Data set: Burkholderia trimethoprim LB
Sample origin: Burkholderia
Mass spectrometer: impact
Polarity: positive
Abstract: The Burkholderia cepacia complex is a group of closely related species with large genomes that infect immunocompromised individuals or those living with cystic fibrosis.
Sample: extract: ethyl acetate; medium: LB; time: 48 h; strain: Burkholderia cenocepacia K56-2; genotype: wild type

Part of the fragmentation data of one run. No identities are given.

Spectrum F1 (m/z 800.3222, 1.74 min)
261.122, 29; 280.096, 999; 281.098, 54; 283.105, 39; 345.075, 80; 363.086, 45; 410.154, 116; 410.654, 42; 411.161, 21; 540.212, 226; 540.713, 154; 541.216, 75; 605.188, 29

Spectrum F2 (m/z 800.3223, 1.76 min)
261.124, 25; 280.097, 999; 281.100, 74; 282.094, 23; 283.105, 27; 345.077, 62; 363.087, 49; 410.155, 113; 410.657, 55; 540.212, 251; 540.713, 170; 541.214, 80; 605.195, 28

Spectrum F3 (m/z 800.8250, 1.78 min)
261.124, 23; 280.097, 999; 281.100, 80; 282.095, 21; 283.106, 48; 345.075, 71; 363.087, 39; 410.155, 101; 410.656, 46; 540.212, 262; 540.713, 174; 541.214, 78; 605.194, 25

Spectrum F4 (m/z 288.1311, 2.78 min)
81.044, 47; 110.058, 97; 111.066, 38; 123.066, 468; 187.097, 53; 201.113, 91; 202.121, 56; 229.108, 197; 230.116, 497; 232.096, 42; 233.103, 207; 245.103, 437; 246.111, 38; 247.119, 106; 257.103, 369; 258.111, 51; 261.098, 999; 275.113, 653

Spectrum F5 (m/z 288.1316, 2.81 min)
81.044, 57; 110.058, 100; 111.066, 41; 123.066, 472; 187.097, 49; 201.113, 87; 202.121, 51; 229.108, 201; 230.116, 523; 232.095, 50; 233.103, 199; 245.103, 433; 246.110, 43; 247.119, 107; 257.103, 366; 258.110, 51; 261.098, 999; 275.113, 674

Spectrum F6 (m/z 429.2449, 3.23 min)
120.080, 46; 183.148, 59; 188.153, 55; 211.144, 999; 212.148, 123; 219.112, 65; 291.144, 104

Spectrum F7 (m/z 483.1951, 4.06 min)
123.064, 43; 155.055, 41; 210.134, 37; 238.118, 64; 239.079, 999; 240.082, 133; 240.131, 185; 245.129, 74

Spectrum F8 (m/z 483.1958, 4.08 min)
123.064, 23; 167.079, 30; 238.115, 51; 239.078, 999; 240.082, 110; 240.132, 124; 245.128, 65; 267.110, 37

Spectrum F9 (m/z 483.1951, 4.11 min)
123.064, 26; 167.077, 28; 238.116, 34; 239.078, 999; 240.081, 135; 240.131, 112; 245.127, 43; 267.110, 32

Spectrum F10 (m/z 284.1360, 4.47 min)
125.070, 24; 130.064, 999; 131.067, 108; 132.079, 62; 159.091, 30; 170.059, 60; 284.138, 301

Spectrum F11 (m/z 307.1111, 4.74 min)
78.967, 81; 106.998, 161; 113.058, 45; 118.032, 61; 130.031, 40; 142.085, 173; 145.043, 74; 157.042, 205; 157.110, 71; 173.039, 67; 307.114, 999

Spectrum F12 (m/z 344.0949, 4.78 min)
106.997, 135; 139.084, 279; 191.044, 119; 195.062, 112; 261.004, 81; 335.093, 211; 344.099, 999

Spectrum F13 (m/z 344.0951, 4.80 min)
106.999, 125; 139.083, 370; 140.143, 85; 157.044, 66; 182.040, 71; 191.045, 154; 195.062, 85; 196.096, 73; 307.111, 76; 335.094, 169; 344.099, 999

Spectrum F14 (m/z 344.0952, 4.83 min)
139.083, 651; 140.143, 430; 196.095, 238; 335.091, 219; 342.240, 274; 344.099, 999

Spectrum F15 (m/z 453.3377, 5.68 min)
70.065, 33; 86.096, 143; 98.096, 36; 154.160, 156; 181.134, 47; 182.153, 69; 195.149, 40; 199.179, 62; 211.181, 61; 215.138, 68; 227.175, 999; 228.177, 143

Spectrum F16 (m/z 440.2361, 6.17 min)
123.066, 81; 150.102, 138; 230.114, 52; 245.103, 67; 261.096, 90; 275.113, 60; 291.144, 999; 292.148, 161; 440.240, 292

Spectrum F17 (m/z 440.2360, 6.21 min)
70.064, 26; 123.066, 93; 150.102, 136; 230.116, 33; 245.103, 58; 258.108, 29; 261.098, 95; 275.113, 69; 291.145, 999; 292.148, 135; 440.239, 217

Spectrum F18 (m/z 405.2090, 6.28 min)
123.066, 27; 177.113, 161; 178.116, 20; 181.085, 41; 269.140, 20; 284.163, 98; 299.149, 128; 300.154, 30; 301.164, 32; 311.151, 23; 312.157, 34; 315.144, 243; 316.148, 63; 329.160, 165; 330.163, 51; 345.192, 820; 346.194, 154; 405.212, 999

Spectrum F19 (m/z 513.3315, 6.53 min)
95.033, 89; 106.026, 37; 108.041, 48; 110.057, 38; 122.057, 109; 151.096, 219; 152.101, 21; 166.083, 23; 183.086, 140; 193.095, 22; 195.109, 305; 196.112, 32; 238.164, 134; 266.148, 77; 267.150, 26; 268.162, 999; 269.165, 128

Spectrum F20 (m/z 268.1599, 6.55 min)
95.033, 238; 106.025, 61; 108.041, 103; 110.057, 107; 122.057, 404; 151.096, 977; 152.100, 78; 166.083, 58; 181.071, 43; 183.086, 629; 184.088, 52; 193.094, 52; 195.110, 999; 196.113, 113; 206.150, 55; 238.164, 567; 239.168, 43; 268.161, 438

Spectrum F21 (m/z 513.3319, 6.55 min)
95.034, 74; 106.026, 21; 108.042, 51; 110.057, 40; 122.057, 113; 151.096, 204; 152.100, 22; 166.083, 20; 183.086, 123; 195.110, 291; 196.114, 28; 238.164, 147; 266.147, 63; 268.162, 999; 269.165, 124

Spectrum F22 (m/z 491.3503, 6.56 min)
73.052, 47; 86.060, 67; 88.075, 33; 100.075, 69; 128.106, 40; 129.114, 291; 161.104, 27; 173.128, 27; 186.148, 22; 199.180, 124; 214.167, 46; 216.183, 999; 217.186, 120; 246.179, 58

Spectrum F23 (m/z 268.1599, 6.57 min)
95.034, 251; 106.026, 65; 108.041, 121; 110.057, 100; 122.057, 362; 124.036, 62; 151.096, 999; 152.100, 97; 166.083, 89; 182.076, 48; 183.086, 692; 193.094, 62; 195.110, 988; 196.113, 91; 206.151, 51; 238.165, 475; 239.169, 59; 268.163, 415

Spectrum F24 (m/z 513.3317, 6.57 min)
95.034, 85; 106.026, 30; 108.041, 47; 110.057, 35; 122.057, 114; 151.096, 211; 152.100, 20; 183.086, 123; 193.094, 22; 195.110, 295; 196.113, 27; 238.164, 143; 266.147, 67; 268.162, 999; 269.165, 126

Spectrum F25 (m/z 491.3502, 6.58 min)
73.051, 47; 86.059, 66; 88.075, 37; 100.075, 64; 128.106, 36; 129.114, 311; 130.117, 20; 161.104, 30; 173.128, 34; 186.148, 25; 199.180, 131; 214.166, 58; 216.182, 999; 217.185, 126; 246.180, 45

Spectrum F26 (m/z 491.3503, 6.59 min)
73.052, 60; 86.059, 75; 88.075, 48; 100.075, 85; 127.099, 25; 128.106, 35; 129.114, 364; 130.118, 28; 161.104, 29; 173.128, 30; 186.149, 30; 199.180, 152; 214.167, 64; 216.183, 999; 217.186, 118; 246.181, 44

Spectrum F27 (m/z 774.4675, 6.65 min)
273.147, 65; 284.127, 452; 285.131, 58; 302.138, 469; 313.118, 52; 320.149, 283; 356.173, 58; 369.182, 91; 371.197, 68; 383.196, 159; 414.228, 54; 456.250, 530; 457.251, 106; 499.303, 321; 500.310, 91; 527.284, 86; 529.301, 999; 530.303, 281

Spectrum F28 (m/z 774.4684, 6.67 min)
254.130, 48; 284.127, 422; 302.138, 359; 320.149, 215; 356.174, 79; 369.180, 73; 371.196, 59; 383.196, 145; 384.198, 52; 412.235, 62; 414.228, 61; 456.249, 464; 457.252, 103; 499.302, 308; 500.306, 57; 527.287, 51; 529.300, 999; 530.304, 240

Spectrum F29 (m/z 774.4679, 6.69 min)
255.137, 54; 284.127, 444; 285.131, 48; 302.138, 402; 313.119, 66; 320.149, 243; 321.152, 45; 356.173, 52; 369.180, 95; 371.198, 73; 383.196, 185; 412.234, 60; 456.250, 515; 457.254, 140; 499.304, 337; 500.307, 84; 529.301, 999; 530.305, 298

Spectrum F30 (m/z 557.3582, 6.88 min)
95.034, 45; 122.057, 21; 124.036, 367; 125.044, 46; 138.053, 75; 166.083, 68; 195.121, 296; 196.126, 31; 227.112, 332; 228.117, 43; 239.136, 425; 240.139, 48; 268.161, 71; 282.190, 115; 312.189, 999; 313.192, 131

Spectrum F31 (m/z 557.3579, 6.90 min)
95.034, 49; 124.036, 327; 125.044, 36; 138.052, 72; 151.096, 24; 166.083, 66; 195.122, 259; 196.126, 29; 227.112, 364; 228.116, 31; 239.136, 412; 240.138, 38; 268.163, 93; 282.191, 116; 312.189, 999; 313.192, 147

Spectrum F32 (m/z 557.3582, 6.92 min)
95.034, 40; 124.036, 301; 125.043, 50; 138.052, 66; 151.096, 21; 166.083, 66; 178.121, 20; 195.122, 279; 196.125, 33; 227.113, 329; 228.117, 38; 239.136, 348; 240.140, 35; 268.163, 96; 282.191, 104; 283.194, 22; 312.189, 999; 313.191, 141

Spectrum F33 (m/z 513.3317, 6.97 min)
70.064, 96; 95.033, 91; 122.057, 108; 130.064, 125; 151.096, 193; 183.085, 121; 195.110, 301; 227.117, 468; 228.121, 131; 229.154, 139; 238.164, 121; 255.112, 354; 256.115, 123; 268.162, 999; 269.165, 106; 283.108, 158; 284.110, 81; 380.157, 62

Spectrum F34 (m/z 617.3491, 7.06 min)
198.067, 270; 199.076, 127; 216.078, 146; 230.057, 129; 260.210, 117; 298.157, 98; 312.190, 90; 316.169, 87; 327.142, 324; 328.156, 654; 329.158, 125; 346.165, 804; 347.168, 111; 364.176, 134; 544.303, 118; 587.357, 999; 588.361, 323; 617.355, 402

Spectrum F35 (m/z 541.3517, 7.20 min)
124.036, 125; 195.122, 134; 227.111, 141; 239.136, 200; 250.112, 54; 252.156, 999; 253.159, 141; 282.190, 79; 312.189, 421; 313.191, 62

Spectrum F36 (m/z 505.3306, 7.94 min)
100.075, 51; 129.115, 111; 143.130, 65; 216.183, 215; 230.199, 260; 282.178, 65; 505.335, 999

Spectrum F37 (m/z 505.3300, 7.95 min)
73.052, 31; 100.074, 47; 129.114, 90; 143.131, 90; 216.183, 256; 230.199, 231; 231.204, 60; 505.334, 999

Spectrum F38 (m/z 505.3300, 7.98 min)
100.075, 38; 129.115, 95; 143.131, 86; 199.180, 65; 213.196, 66; 216.183, 267; 230.199, 275; 231.201, 48; 505.334, 999

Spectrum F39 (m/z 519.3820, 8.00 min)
73.052, 42; 86.059, 66; 88.075, 27; 100.075, 106; 129.114, 27; 142.122, 42; 143.129, 279; 144.043, 34; 144.133, 37; 175.120, 47; 187.143, 28; 200.163, 38; 213.195, 164; 230.198, 999; 231.201, 128; 260.194, 35

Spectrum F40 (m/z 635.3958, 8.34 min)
72.080, 38; 84.081, 38; 86.097, 26; 99.091, 35; 111.091, 30; 112.075, 185; 113.107, 35; 124.076, 25; 125.059, 25; 154.122, 100; 166.147, 56; 183.149, 607; 184.153, 72; 205.134, 52; 223.145, 32; 238.144, 28; 381.250, 999; 382.253, 241

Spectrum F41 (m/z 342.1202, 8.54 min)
248.199, 58; 255.094, 60; 266.211, 240; 281.094, 47; 282.102, 999; 283.105, 210; 284.220, 63; 308.221, 168; 310.096, 41; 326.230, 67; 342.123, 546

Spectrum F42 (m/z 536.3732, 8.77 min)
106.026, 269; 110.057, 35; 120.042, 41; 134.057, 225; 135.062, 33; 177.111, 145; 209.102, 144; 221.126, 369; 222.128, 36; 264.181, 114; 265.188, 571; 266.192, 69; 293.173, 30; 294.178, 999; 295.150, 24; 295.182, 158; 296.188, 24

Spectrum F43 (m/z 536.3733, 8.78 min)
106.026, 329; 107.031, 28; 110.057, 47; 120.041, 59; 134.057, 274; 135.062, 43; 177.112, 184; 178.116, 25; 209.102, 191; 221.126, 436; 222.129, 50; 264.181, 136; 265.188, 624; 266.193, 66; 293.172, 25; 294.178, 999; 295.153, 20; 295.182, 145

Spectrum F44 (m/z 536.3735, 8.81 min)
106.026, 300; 107.033, 32; 110.057, 43; 120.041, 59; 121.049, 21; 134.057, 270; 135.064, 36; 148.073, 23; 177.112, 168; 178.116, 21; 209.102, 169; 221.126, 412; 222.129, 38; 264.180, 138; 265.188, 647; 266.192, 84; 294.178, 999; 295.181, 141

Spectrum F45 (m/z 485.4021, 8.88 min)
82.065, 37; 83.072, 99; 99.091, 730; 100.075, 56; 100.096, 58; 117.102, 46; 127.111, 55; 144.137, 25; 172.169, 25; 183.148, 89; 207.185, 55; 225.196, 241; 226.203, 352; 227.205, 54; 243.206, 999; 244.209, 147; 251.175, 25; 483.278, 173

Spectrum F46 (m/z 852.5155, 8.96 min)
281.152, 37; 299.164, 35; 310.143, 296; 311.146, 48; 328.154, 290; 329.157, 49; 346.164, 188; 393.180, 291; 394.184, 72; 411.191, 140; 464.267, 83; 508.280, 317; 509.284, 83; 551.335, 239; 552.338, 67; 581.332, 999; 582.335, 307; 583.334, 53

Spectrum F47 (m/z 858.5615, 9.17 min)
312.159, 355; 313.118, 45; 313.162, 45; 330.170, 305; 331.174, 46; 348.180, 125; 384.204, 60; 397.212, 118; 399.228, 53; 411.226, 53; 468.297, 43; 512.312, 396; 513.314, 84; 555.366, 267; 556.370, 81; 585.363, 999; 586.367, 288; 587.368, 45

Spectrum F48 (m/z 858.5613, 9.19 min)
283.169, 44; 312.159, 361; 313.163, 42; 330.170, 302; 331.173, 42; 348.180, 118; 384.204, 83; 397.212, 117; 399.227, 49; 411.228, 46; 468.297, 42; 512.312, 416; 513.316, 104; 555.365, 249; 556.371, 63; 585.364, 999; 586.366, 306; 587.367, 52

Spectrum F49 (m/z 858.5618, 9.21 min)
312.159, 363; 313.117, 40; 313.162, 57; 330.170, 319; 331.173, 50; 348.181, 138; 384.204, 78; 397.212, 134; 399.227, 47; 411.229, 46; 468.297, 58; 512.312, 409; 513.315, 109; 555.366, 257; 556.369, 73; 585.363, 999; 586.367, 290; 587.367, 54

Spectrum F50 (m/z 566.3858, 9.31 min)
95.034, 57; 108.041, 32; 122.058, 20; 157.146, 69; 179.127, 248; 194.115, 21; 211.117, 147; 223.141, 242; 227.212, 30; 244.214, 192; 245.217, 26; 266.196, 110; 296.194, 999; 297.197, 91; 312.159, 32; 330.170, 28; 512.312, 21; 555.365, 27

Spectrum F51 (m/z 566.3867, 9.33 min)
95.034, 72; 108.042, 41; 122.057, 30; 157.146, 83; 179.128, 286; 180.132, 24; 211.118, 180; 223.141, 276; 227.211, 35; 244.214, 212; 245.217, 29; 266.196, 124; 296.194, 999; 297.197, 100; 312.159, 40; 330.171, 35; 512.313, 24; 555.366, 28

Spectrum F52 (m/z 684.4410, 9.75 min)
107.085, 46; 111.043, 21; 119.085, 999; 120.088, 103; 129.054, 39; 133.063, 21; 135.080, 260; 136.083, 26; 147.065, 26; 224.237, 260; 225.239, 42; 270.242, 167; 271.244, 42; 281.138, 80; 415.210, 419; 416.213, 92; 684.441, 20

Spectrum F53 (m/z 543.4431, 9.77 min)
86.060, 30; 95.085, 36; 109.100, 29; 114.090, 22; 157.145, 117; 224.236, 729; 225.240, 115; 227.211, 53; 244.213, 336; 245.217, 33; 270.242, 999; 271.245, 159

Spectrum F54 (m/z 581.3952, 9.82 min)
106.026, 237; 120.041, 96; 179.127, 106; 191.126, 70; 209.101, 66; 211.117, 97; 221.125, 99; 223.117, 80; 223.141, 210; 224.236, 99; 235.141, 246; 270.242, 134; 278.195, 91; 296.193, 524; 297.197, 118; 307.188, 163; 308.194, 999; 309.198, 186

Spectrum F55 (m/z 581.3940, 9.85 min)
95.034, 63; 106.026, 333; 120.041, 81; 134.057, 94; 179.128, 142; 191.128, 93; 211.118, 99; 221.126, 120; 223.117, 113; 223.142, 242; 235.142, 225; 266.196, 88; 278.196, 91; 296.194, 635; 297.196, 93; 307.187, 92; 308.194, 999; 309.198, 169

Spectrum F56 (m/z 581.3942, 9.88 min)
95.034, 96; 106.026, 359; 134.056, 99; 179.127, 166; 191.128, 97; 209.101, 76; 211.117, 112; 221.126, 93; 223.117, 139; 223.141, 269; 235.141, 250; 266.197, 66; 278.195, 110; 296.194, 637; 297.195, 105; 307.187, 80; 308.193, 999; 309.196, 157

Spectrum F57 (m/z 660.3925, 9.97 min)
83.049, 35; 101.059, 35; 117.090, 41; 157.146, 52; 175.015, 245; 175.131, 23; 227.213, 24; 231.078, 98; 244.214, 123; 275.067, 104; 331.130, 969; 332.133, 171; 333.135, 30; 387.193, 999; 388.196, 231; 389.200, 43

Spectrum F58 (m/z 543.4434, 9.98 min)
73.052, 23; 86.059, 55; 95.085, 33; 100.075, 23; 109.100, 26; 114.091, 32; 156.137, 20; 157.146, 166; 212.237, 110; 224.236, 685; 225.240, 99; 227.211, 75; 244.214, 413; 245.217, 37; 256.214, 47; 258.240, 141; 270.242, 999; 271.245, 176

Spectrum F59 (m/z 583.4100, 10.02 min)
95.033, 220; 108.041, 154; 110.057, 36; 122.056, 104; 150.088, 72; 179.127, 400; 180.130, 43; 194.113, 51; 211.117, 286; 223.140, 605; 224.144, 70; 266.195, 105; 280.212, 78; 296.193, 920; 297.196, 132; 308.193, 62; 310.209, 999; 311.211, 159

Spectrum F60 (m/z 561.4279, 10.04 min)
73.051, 73; 86.060, 152; 100.075, 80; 102.091, 53; 114.091, 100; 128.106, 60; 156.138, 50; 157.145, 594; 158.149, 63; 189.135, 83; 201.159, 59; 227.212, 117; 241.227, 154; 244.214, 749; 245.217, 102; 258.229, 999; 259.233, 140; 288.228, 41

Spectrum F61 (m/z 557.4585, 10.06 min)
73.052, 54; 86.059, 89; 95.085, 40; 100.075, 44; 102.092, 40; 109.101, 33; 114.091, 48; 157.145, 287; 189.135, 35; 224.237, 775; 225.240, 115; 227.211, 38; 241.227, 112; 244.214, 227; 258.229, 619; 259.233, 54; 270.242, 999; 271.245, 169

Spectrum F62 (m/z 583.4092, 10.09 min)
95.034, 237; 108.042, 132; 122.057, 117; 150.088, 81; 157.147, 52; 179.127, 399; 194.115, 90; 211.118, 295; 223.141, 770; 224.143, 81; 258.230, 96; 266.196, 89; 268.214, 80; 280.212, 96; 296.194, 989; 297.197, 130; 310.210, 999; 311.212, 150

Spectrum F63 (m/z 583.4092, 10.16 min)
95.034, 223; 108.041, 172; 122.057, 127; 150.088, 92; 179.127, 402; 194.115, 85; 211.117, 233; 223.141, 660; 237.157, 94; 258.229, 145; 266.196, 86; 268.214, 136; 294.204, 367; 295.206, 107; 296.194, 974; 297.198, 134; 310.209, 999; 311.211, 158

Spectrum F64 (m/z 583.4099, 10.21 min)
95.034, 199; 108.042, 149; 122.057, 98; 179.128, 204; 193.143, 129; 211.118, 168; 223.142, 398; 225.134, 123; 237.157, 270; 258.230, 114; 266.196, 98; 268.215, 76; 294.204, 319; 295.208, 105; 296.194, 894; 297.199, 97; 310.210, 999; 311.214, 184

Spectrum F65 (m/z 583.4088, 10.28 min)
95.034, 233; 108.042, 164; 122.058, 105; 179.128, 260; 193.144, 190; 211.117, 174; 223.142, 354; 225.134, 117; 237.157, 311; 258.230, 221; 266.196, 110; 268.214, 94; 270.230, 319; 280.212, 92; 296.194, 997; 297.197, 135; 310.210, 999; 311.213, 141

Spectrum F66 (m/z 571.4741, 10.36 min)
73.052, 27; 81.070, 22; 83.086, 22; 86.060, 37; 95.085, 55; 109.101, 39; 123.116, 22; 128.107, 31; 142.123, 23; 157.146, 34; 171.162, 98; 238.253, 600; 239.256, 107; 241.228, 78; 258.230, 441; 259.234, 59; 284.259, 999; 285.262, 169

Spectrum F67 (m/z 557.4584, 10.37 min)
81.070, 28; 83.086, 27; 86.060, 43; 95.086, 53; 100.076, 25; 109.102, 44; 114.091, 26; 123.117, 23; 157.146, 140; 227.213, 67; 238.253, 602; 239.257, 101; 244.215, 405; 245.218, 47; 258.231, 42; 284.259, 999; 285.263, 178

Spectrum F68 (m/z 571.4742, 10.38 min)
73.052, 34; 81.070, 30; 83.085, 30; 86.060, 48; 95.085, 64; 109.101, 48; 123.117, 24; 128.107, 35; 142.123, 24; 157.146, 46; 171.162, 117; 238.253, 724; 239.257, 125; 241.228, 80; 258.230, 423; 259.234, 60; 284.258, 999; 285.262, 176

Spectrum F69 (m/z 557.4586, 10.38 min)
73.052, 25; 81.070, 31; 83.085, 27; 86.060, 37; 95.085, 67; 109.101, 43; 114.091, 28; 123.117, 22; 157.146, 138; 227.212, 61; 238.253, 628; 239.256, 105; 244.214, 398; 245.218, 50; 258.231, 26; 274.214, 26; 284.259, 999; 285.262, 166

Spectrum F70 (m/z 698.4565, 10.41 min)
107.085, 36; 119.085, 999; 120.088, 92; 129.054, 49; 135.080, 280; 136.084, 27; 147.065, 35; 238.253, 143; 239.257, 34; 281.139, 98; 284.259, 128; 415.212, 419; 416.215, 100; 698.464, 27

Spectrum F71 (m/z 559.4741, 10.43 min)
73.052, 37; 86.060, 58; 128.107, 39; 157.146, 121; 171.162, 86; 226.253, 999; 227.256, 154; 238.253, 242; 239.256, 67; 241.228, 80; 244.215, 193; 245.218, 34; 258.230, 487; 259.234, 69; 272.258, 971; 273.262, 150; 284.258, 353; 285.262, 116

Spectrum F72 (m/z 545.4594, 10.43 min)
73.052, 20; 86.060, 40; 100.076, 27; 114.091, 31; 157.146, 136; 226.253, 999; 227.213, 64; 227.256, 150; 244.214, 455; 245.217, 54; 272.258, 921; 273.262, 153

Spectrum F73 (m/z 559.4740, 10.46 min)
73.052, 32; 86.060, 45; 128.107, 28; 157.146, 81; 171.162, 85; 226.253, 998; 227.256, 153; 238.253, 83; 239.257, 24; 241.228, 68; 244.214, 72; 258.230, 466; 259.233, 60; 272.258, 999; 273.262, 158; 284.259, 129; 285.262, 44; 288.228, 22

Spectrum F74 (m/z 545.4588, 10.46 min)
73.052, 21; 86.060, 34; 100.075, 22; 114.092, 24; 157.146, 138; 226.253, 999; 227.212, 64; 227.256, 150; 244.215, 418; 245.218, 56; 272.258, 980; 273.262, 177
